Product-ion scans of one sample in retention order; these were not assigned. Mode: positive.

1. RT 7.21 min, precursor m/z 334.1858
{"m_z": [119.086, 120.089, 212.237, 213.241],
 "abundance": [100, 64, 18, 29]}

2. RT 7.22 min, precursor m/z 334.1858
{"m_z": [97.126, 119.157, 169.186, 204.237, 212.245, 213.266, 274.136, 299.281, 316.236, 317.258],
 "abundance": [7, 75, 4, 5, 43, 100, 8, 7, 24, 37]}

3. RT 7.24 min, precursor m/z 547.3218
{"m_z": [184.081, 311.335, 417.368, 447.361, 459.444, 473.340, 485.481, 486.731, 487.424, 489.388, 501.558, 503.482, 511.438, 512.422, 528.484, 529.446, 530.430],
 "abundance": [22, 5, 13, 4, 12, 6, 7, 4, 17, 7, 5, 5, 9, 6, 26, 100, 42]}

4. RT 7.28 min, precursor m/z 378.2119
{"m_z": [85.026, 95.102, 97.000, 98.996, 101.063, 111.111, 113.085, 115.137, 123.156, 124.114, 125.149, 141.176, 151.137, 155.028, 157.036, 163.106, 209.168, 231.246, 248.229, 289.253, 290.310, 318.283, 320.196, 342.190, 343.278, 359.445, 360.277, 361.227],
 "abundance": [7, 7, 32, 42, 9, 14, 23, 24, 13, 12, 7, 17, 9, 11, 20, 7, 6, 6, 19, 16, 8, 12, 10, 11, 13, 25, 100, 54]}

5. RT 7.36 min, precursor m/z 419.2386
{"m_z": [109.064, 123.073, 261.152, 305.218, 319.326, 331.336, 345.261, 359.251, 361.316, 363.157, 373.343, 375.315, 383.369, 384.347, 400.445, 401.373, 402.287],
 "abundance": [4, 8, 4, 4, 8, 18, 4, 14, 9, 54, 10, 6, 7, 5, 9, 100, 20]}

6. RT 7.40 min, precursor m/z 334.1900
{"m_z": [101.136, 109.132, 112.954, 115.114, 119.061, 120.137, 149.051, 157.158, 169.147, 171.164, 212.223, 213.252, 214.178, 256.298, 274.280, 291.078, 292.252, 298.296, 299.214, 316.251, 317.197],
 "abundance": [12, 6, 12, 6, 95, 67, 6, 13, 18, 11, 55, 100, 30, 6, 11, 5, 6, 8, 13, 64, 52]}

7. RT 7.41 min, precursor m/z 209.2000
{"m_z": [149.017, 151.188, 163.190, 167.009, 182.214, 191.045],
 "abundance": [89, 6, 6, 54, 5, 100]}

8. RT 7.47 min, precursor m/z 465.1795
{"m_z": [213.059, 258.998, 331.274, 377.306, 387.187, 405.415, 409.141, 419.356, 429.457, 433.161, 446.399, 447.386],
 "abundance": [22, 73, 5, 6, 51, 8, 100, 5, 7, 85, 9, 41]}

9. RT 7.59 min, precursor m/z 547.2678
{"m_z": [183.983, 401.304, 417.283, 433.277, 459.428, 485.521, 487.089, 488.110, 489.306, 501.466, 503.306, 511.286, 512.291, 528.398, 529.362, 530.362],
 "abundance": [7, 4, 7, 8, 9, 4, 23, 5, 10, 5, 5, 10, 6, 21, 100, 34]}

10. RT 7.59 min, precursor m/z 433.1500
{"m_z": [117.010, 147.021, 244.998, 321.029, 347.081, 377.092, 433.154],
 "abundance": [16, 11, 6, 48, 5, 100, 33]}

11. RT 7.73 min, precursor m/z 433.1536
{"m_z": [215.169, 223.114, 244.966, 271.206, 279.102, 321.025, 335.159, 377.068, 415.311],
 "abundance": [11, 6, 7, 12, 27, 26, 90, 100, 9]}

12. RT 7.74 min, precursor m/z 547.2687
{"m_z": [184.145, 311.331, 339.245, 417.232, 459.362, 471.401, 485.420, 487.323, 489.290, 491.375, 511.442, 512.367, 528.402, 529.424, 530.362],
 "abundance": [15, 5, 7, 9, 8, 5, 5, 8, 8, 17, 8, 4, 52, 100, 39]}

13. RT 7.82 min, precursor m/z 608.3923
{"m_z": [184.091, 589.444, 590.508, 591.407],
 "abundance": [100, 5, 15, 21]}

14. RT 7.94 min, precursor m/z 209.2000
{"m_z": [113.052, 149.070, 151.084, 163.192, 167.025, 182.234, 191.117],
 "abundance": [4, 83, 7, 5, 49, 9, 100]}

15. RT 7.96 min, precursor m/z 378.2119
{"m_z": [95.079, 97.063, 99.018, 101.081, 109.112, 111.037, 113.081, 115.029, 123.113, 125.109, 137.133, 141.142, 142.133, 151.129, 157.122, 173.206, 191.226, 195.110, 231.113, 248.169, 318.268, 320.352, 321.145, 342.340, 343.178, 359.341, 360.280, 361.192],
 "abundance": [15, 40, 45, 31, 11, 20, 28, 42, 36, 10, 12, 23, 16, 13, 48, 9, 10, 10, 14, 32, 16, 9, 10, 15, 17, 20, 100, 75]}

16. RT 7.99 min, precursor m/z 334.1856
{"m_z": [73.103, 97.075, 99.108, 101.032, 109.114, 111.080, 113.037, 123.121, 125.119, 131.166, 141.175, 149.165, 155.201, 157.177, 167.175, 169.183, 171.177, 194.231, 213.238, 229.991, 241.264, 246.193, 274.292, 289.266, 298.979, 306.279, 316.331, 317.267],
 "abundance": [7, 27, 20, 25, 22, 10, 17, 11, 12, 8, 12, 10, 18, 22, 19, 25, 24, 7, 8, 6, 12, 6, 15, 9, 17, 6, 63, 100]}

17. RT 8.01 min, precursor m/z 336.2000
{"m_z": [123.125, 124.115, 141.110, 159.146, 163.177, 175.108, 181.109, 182.225, 204.216, 222.143, 227.153, 239.209, 248.256, 249.217, 252.256, 255.062, 262.133, 265.273, 272.052, 275.188, 276.180, 277.256, 278.206, 294.260, 300.276, 301.337, 318.238, 319.281],
 "abundance": [11, 9, 30, 21, 63, 21, 19, 12, 10, 13, 18, 38, 25, 10, 8, 14, 10, 9, 10, 10, 18, 10, 17, 10, 10, 14, 93, 100]}

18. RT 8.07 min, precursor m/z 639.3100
{"m_z": [337.024, 338.027, 339.029, 393.087, 394.090, 395.092, 471.124, 526.184, 527.187, 582.246, 583.249, 639.312],
 "abundance": [6, 5, 4, 8, 13, 10, 5, 21, 39, 27, 100, 10]}

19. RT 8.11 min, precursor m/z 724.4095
{"m_z": [184.074, 354.803, 392.415, 436.196, 453.271, 481.512, 593.503, 594.385, 597.348, 608.611, 611.386, 635.686, 637.618, 638.475, 659.393, 663.513, 664.522, 665.725, 675.673, 688.591, 689.624, 690.596, 692.633, 702.417, 705.931, 706.769, 707.591, 716.123],
 "abundance": [11, 14, 15, 14, 12, 20, 12, 24, 10, 11, 13, 15, 33, 100, 14, 28, 17, 16, 47, 14, 34, 46, 22, 12, 25, 30, 73, 16]}

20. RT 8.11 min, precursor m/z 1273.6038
{"m_z": [337.023, 393.086, 525.181, 526.171, 581.243, 637.304],
 "abundance": [6, 9, 29, 5, 100, 20]}

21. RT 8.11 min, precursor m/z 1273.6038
{"m_z": [525.211, 581.273, 637.373],
 "abundance": [14, 40, 100]}

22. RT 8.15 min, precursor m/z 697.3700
{"m_z": [123.042, 134.152, 145.878, 146.936, 151.036, 157.121, 184.074, 195.113, 285.759, 486.207, 500.380, 525.150, 581.237, 607.857, 659.288, 660.292, 662.671, 678.421, 697.378],
 "abundance": [11, 5, 5, 6, 5, 6, 13, 7, 6, 6, 6, 7, 11, 6, 100, 15, 7, 6, 15]}

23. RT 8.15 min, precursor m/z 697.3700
{"m_z": [481.300, 567.236, 609.368, 621.644, 637.374, 638.417, 659.386, 660.434, 679.448, 680.527, 688.435],
 "abundance": [6, 13, 4, 4, 100, 13, 35, 8, 18, 7, 6]}

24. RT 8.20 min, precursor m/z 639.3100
{"m_z": [393.087, 394.090, 395.093, 526.184, 527.187, 582.246, 583.249, 639.313],
 "abundance": [4, 8, 7, 13, 33, 21, 100, 16]}

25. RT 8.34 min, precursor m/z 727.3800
{"m_z": [123.042, 184.073, 369.182, 557.210, 613.269, 669.332, 727.384],
 "abundance": [4, 18, 9, 5, 41, 100, 33]}

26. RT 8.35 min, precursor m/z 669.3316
{"m_z": [181.026, 245.094, 283.110, 313.120, 369.183, 501.145, 557.208, 613.270, 669.332],
 "abundance": [20, 7, 12, 32, 100, 4, 52, 81, 31]}

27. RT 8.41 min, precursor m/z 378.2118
{"m_z": [97.056, 99.049, 101.026, 109.049, 111.108, 113.010, 115.072, 123.041, 131.108, 137.120, 139.126, 141.128, 142.118, 155.167, 157.152, 159.137, 195.136, 231.189, 248.098, 287.146, 289.233, 318.184, 332.066, 342.229, 343.277, 359.342, 360.284, 361.199],
 "abundance": [43, 53, 32, 12, 34, 34, 40, 37, 12, 9, 10, 33, 11, 22, 41, 10, 8, 22, 32, 9, 11, 21, 8, 10, 16, 12, 100, 53]}

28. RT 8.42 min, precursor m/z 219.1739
{"m_z": [135.157, 137.141, 145.129, 149.093, 159.088, 161.198, 163.098, 173.172, 174.125, 175.134, 177.117, 177.981, 191.195, 201.153],
 "abundance": [16, 8, 8, 17, 67, 19, 19, 9, 5, 19, 36, 15, 28, 100]}

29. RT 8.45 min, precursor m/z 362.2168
{"m_z": [95.129, 99.098, 101.106, 111.131, 113.108, 119.056, 120.149, 123.117, 131.117, 149.150, 157.090, 180.923, 215.237, 232.195, 234.253, 240.283, 266.777, 270.870, 285.134, 287.236, 295.332, 301.278, 316.261, 326.348, 327.237, 343.263, 344.306, 345.239],
 "abundance": [10, 33, 9, 14, 23, 45, 23, 9, 5, 5, 18, 7, 8, 6, 5, 44, 5, 9, 5, 10, 4, 4, 5, 6, 20, 8, 43, 100]}

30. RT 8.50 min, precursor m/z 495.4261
{"m_z": [199.142, 201.200, 268.307, 351.427, 353.391, 420.450],
 "abundance": [4, 25, 21, 6, 100, 5]}

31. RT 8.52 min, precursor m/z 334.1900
{"m_z": [97.049, 101.124, 113.123, 115.157, 123.157, 127.155, 131.112, 141.125, 149.121, 153.148, 157.175, 167.086, 169.189, 171.167, 187.235, 204.178, 215.158, 220.142, 225.253, 237.155, 271.086, 274.218, 292.077, 298.321, 299.277, 306.360, 316.232, 317.215],
 "abundance": [25, 32, 21, 27, 10, 6, 6, 10, 17, 7, 6, 19, 43, 20, 8, 12, 9, 6, 5, 6, 8, 26, 6, 5, 24, 10, 47, 100]}

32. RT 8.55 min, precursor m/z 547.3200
{"m_z": [123.127, 229.152, 311.265, 341.112, 357.221, 361.224, 389.156, 403.265, 415.164, 417.328, 447.364, 459.350, 471.308, 473.292, 485.415, 487.273, 488.549, 489.410, 501.321, 503.377, 511.374, 512.307, 528.584, 529.370, 530.318],
 "abundance": [6, 4, 5, 4, 4, 4, 4, 6, 6, 18, 5, 10, 5, 6, 7, 18, 6, 9, 9, 7, 7, 10, 15, 100, 40]}

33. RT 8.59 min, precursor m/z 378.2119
{"m_z": [97.112, 99.076, 111.138, 113.113, 115.106, 121.149, 123.077, 125.097, 137.166, 139.100, 141.093, 142.132, 155.056, 157.116, 171.116, 181.153, 195.140, 231.146, 238.298, 248.188, 279.351, 301.239, 318.145, 320.256, 343.291, 359.292, 360.302, 361.252],
 "abundance": [49, 59, 28, 42, 57, 9, 38, 8, 14, 7, 28, 12, 11, 61, 7, 9, 19, 11, 8, 39, 8, 8, 24, 8, 16, 26, 100, 76]}

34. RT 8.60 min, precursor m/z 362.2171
{"m_z": [97.073, 99.086, 101.134, 109.103, 111.126, 113.118, 115.108, 123.134, 136.080, 137.112, 157.094, 181.174, 215.236, 232.223, 241.303, 271.272, 288.141, 298.936, 302.151, 304.323, 311.228, 327.210, 334.311, 344.347, 345.176, 347.232],
 "abundance": [19, 22, 11, 7, 12, 16, 9, 9, 7, 7, 17, 7, 4, 5, 4, 4, 4, 5, 12, 5, 6, 6, 4, 36, 100, 5]}

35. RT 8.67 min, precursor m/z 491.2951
{"m_z": [111.132, 113.022, 115.125, 123.081, 155.029, 157.106, 248.151, 319.277, 362.217, 403.461, 404.292, 413.898, 417.359, 425.165, 428.816, 432.312, 434.270, 445.320, 446.459, 447.387, 448.331, 455.476, 456.326, 457.267, 473.291, 474.401, 475.292, 483.376],
 "abundance": [8, 15, 6, 19, 5, 7, 9, 7, 45, 12, 7, 6, 9, 7, 5, 28, 10, 6, 6, 7, 6, 6, 9, 25, 40, 100, 46, 9]}

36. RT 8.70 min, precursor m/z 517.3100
{"m_z": [181.089, 197.120, 237.145, 255.256, 271.257, 285.289, 295.258, 311.145, 315.312, 327.279, 329.176, 385.103, 387.300, 399.244, 429.376, 440.355, 441.368, 443.293, 457.212, 459.268, 471.500, 473.354, 475.304, 481.575, 482.356, 486.985, 499.289, 500.361],
 "abundance": [6, 5, 6, 7, 5, 6, 5, 8, 5, 7, 6, 10, 23, 5, 10, 7, 5, 10, 20, 16, 7, 8, 10, 14, 9, 5, 100, 39]}

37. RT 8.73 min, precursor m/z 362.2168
{"m_z": [119.086, 120.089, 240.269, 241.272, 243.288],
 "abundance": [100, 57, 16, 30, 5]}

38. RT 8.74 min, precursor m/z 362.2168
{"m_z": [119.090, 120.054, 242.284, 243.296, 344.249, 345.237],
 "abundance": [100, 65, 36, 40, 5, 9]}

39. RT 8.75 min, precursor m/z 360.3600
{"m_z": [91.108, 119.082, 242.295],
 "abundance": [4, 100, 31]}

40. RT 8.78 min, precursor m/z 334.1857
{"m_z": [97.118, 99.121, 101.067, 107.146, 109.048, 111.084, 113.121, 131.096, 141.107, 149.120, 157.119, 164.821, 167.064, 169.110, 180.013, 183.140, 187.084, 203.096, 204.224, 234.217, 257.151, 274.287, 288.240, 290.244, 298.270, 299.181, 316.231, 317.288],
 "abundance": [18, 21, 28, 6, 17, 12, 29, 10, 10, 11, 20, 8, 15, 33, 6, 12, 6, 7, 10, 6, 7, 7, 7, 7, 11, 23, 64, 100]}

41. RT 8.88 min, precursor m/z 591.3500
{"m_z": [273.237, 329.268, 401.211, 403.295, 405.426, 419.453, 459.353, 461.217, 477.088, 487.369, 491.506, 493.208, 503.397, 515.286, 517.318, 529.469, 530.784, 531.501, 533.343, 545.528, 547.475, 555.313, 556.395, 561.421, 573.370, 574.400, 582.321],
 "abundance": [5, 4, 5, 5, 5, 5, 7, 28, 8, 4, 4, 5, 9, 5, 7, 10, 5, 16, 17, 9, 5, 10, 8, 4, 100, 41, 6]}

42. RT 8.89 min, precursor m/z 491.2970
{"m_z": [111.095, 113.114, 115.108, 123.148, 125.103, 137.137, 141.040, 157.135, 171.160, 362.312, 403.399, 404.266, 415.163, 417.287, 425.330, 429.728, 431.221, 432.358, 434.268, 445.378, 447.673, 456.334, 457.289, 473.469, 474.356, 475.252, 483.273, 484.000],
 "abundance": [16, 17, 17, 20, 9, 12, 16, 18, 11, 57, 14, 9, 9, 9, 9, 14, 14, 32, 18, 12, 12, 16, 32, 72, 100, 83, 10, 9]}

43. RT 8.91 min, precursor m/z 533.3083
{"m_z": [123.090, 251.090, 255.097, 311.336, 341.326, 343.220, 392.339, 403.311, 429.373, 433.357, 445.318, 457.311, 459.300, 471.417, 473.186, 475.283, 487.329, 489.319, 490.963, 497.264, 498.371, 514.571, 515.405, 516.286, 522.147, 524.804],
 "abundance": [5, 4, 4, 4, 6, 6, 4, 22, 5, 7, 26, 5, 5, 8, 29, 17, 13, 9, 5, 10, 10, 17, 100, 25, 6, 24]}

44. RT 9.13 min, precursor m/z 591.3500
{"m_z": [343.254, 347.260, 379.176, 385.255, 387.355, 389.321, 391.240, 401.309, 405.444, 419.403, 433.415, 445.372, 447.389, 461.345, 477.424, 491.367, 503.465, 515.450, 517.351, 529.643, 531.370, 533.441, 545.535, 547.269, 555.608, 556.429, 573.411, 574.486],
 "abundance": [5, 5, 5, 5, 6, 6, 5, 5, 5, 4, 8, 6, 5, 29, 9, 7, 15, 10, 9, 13, 30, 22, 11, 6, 9, 7, 100, 48]}

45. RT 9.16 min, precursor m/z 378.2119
{"m_z": [95.125, 99.047, 101.087, 111.133, 113.037, 114.105, 115.054, 121.108, 136.956, 141.101, 142.085, 155.150, 169.188, 171.068, 222.241, 231.216, 248.074, 251.192, 290.245, 315.363, 318.248, 320.226, 327.233, 332.317, 343.232, 359.313, 360.295, 361.242],
 "abundance": [20, 52, 20, 33, 32, 8, 53, 8, 11, 25, 14, 10, 8, 12, 9, 17, 36, 8, 8, 13, 15, 8, 16, 14, 25, 24, 100, 73]}

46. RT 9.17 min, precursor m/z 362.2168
{"m_z": [97.093, 99.062, 113.115, 115.089, 119.116, 120.083, 123.067, 132.176, 139.102, 157.119, 171.137, 215.058, 232.243, 287.229, 295.200, 302.230, 327.184, 343.262, 344.280, 345.270],
 "abundance": [12, 24, 14, 6, 5, 5, 7, 5, 5, 16, 4, 5, 9, 8, 5, 6, 12, 10, 23, 100]}

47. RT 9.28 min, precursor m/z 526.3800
{"m_z": [104.107, 105.110, 184.074, 185.077, 186.078, 508.367, 526.378],
 "abundance": [46, 15, 100, 39, 22, 18, 73]}

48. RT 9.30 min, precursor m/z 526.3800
{"m_z": [184.059, 185.048, 186.072, 507.445, 508.383, 509.445],
 "abundance": [30, 12, 5, 61, 100, 6]}

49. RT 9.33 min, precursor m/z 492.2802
{"m_z": [113.037, 115.031, 123.010, 125.058, 138.993, 141.135, 157.077, 169.129, 248.128, 362.140, 403.460, 415.284, 417.333, 418.351, 425.363, 429.386, 430.406, 432.198, 434.389, 445.338, 447.345, 456.292, 457.269, 473.433, 474.429, 475.336, 483.212, 483.935],
 "abundance": [14, 9, 13, 8, 8, 9, 26, 6, 11, 44, 8, 6, 7, 6, 6, 6, 6, 39, 8, 6, 7, 9, 24, 53, 100, 42, 53, 10]}

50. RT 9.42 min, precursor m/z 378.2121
{"m_z": [85.080, 96.038, 97.085, 99.113, 101.113, 111.124, 113.082, 115.065, 123.059, 133.113, 139.117, 141.104, 151.122, 157.127, 231.172, 238.141, 248.206, 290.307, 311.353, 318.167, 320.398, 328.194, 332.279, 342.344, 343.235, 359.403, 360.425, 361.314],
 "abundance": [9, 7, 52, 67, 26, 35, 41, 42, 18, 8, 9, 13, 9, 21, 12, 9, 57, 20, 13, 14, 8, 7, 11, 16, 16, 12, 100, 66]}

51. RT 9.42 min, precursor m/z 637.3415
{"m_z": [165.031, 241.063, 297.126, 353.188, 525.220, 581.283, 637.343],
 "abundance": [14, 7, 12, 100, 26, 96, 95]}

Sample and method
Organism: Homo sapiens
Mass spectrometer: LTQ Orbitrap Velos
Treatment: Ebola virus infection
Time: 8 h
Extract: chloroform/methanol lipid phase (MPLEx)
Method: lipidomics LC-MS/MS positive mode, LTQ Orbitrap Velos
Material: hepatocarcinoma cell line cells
Dataset: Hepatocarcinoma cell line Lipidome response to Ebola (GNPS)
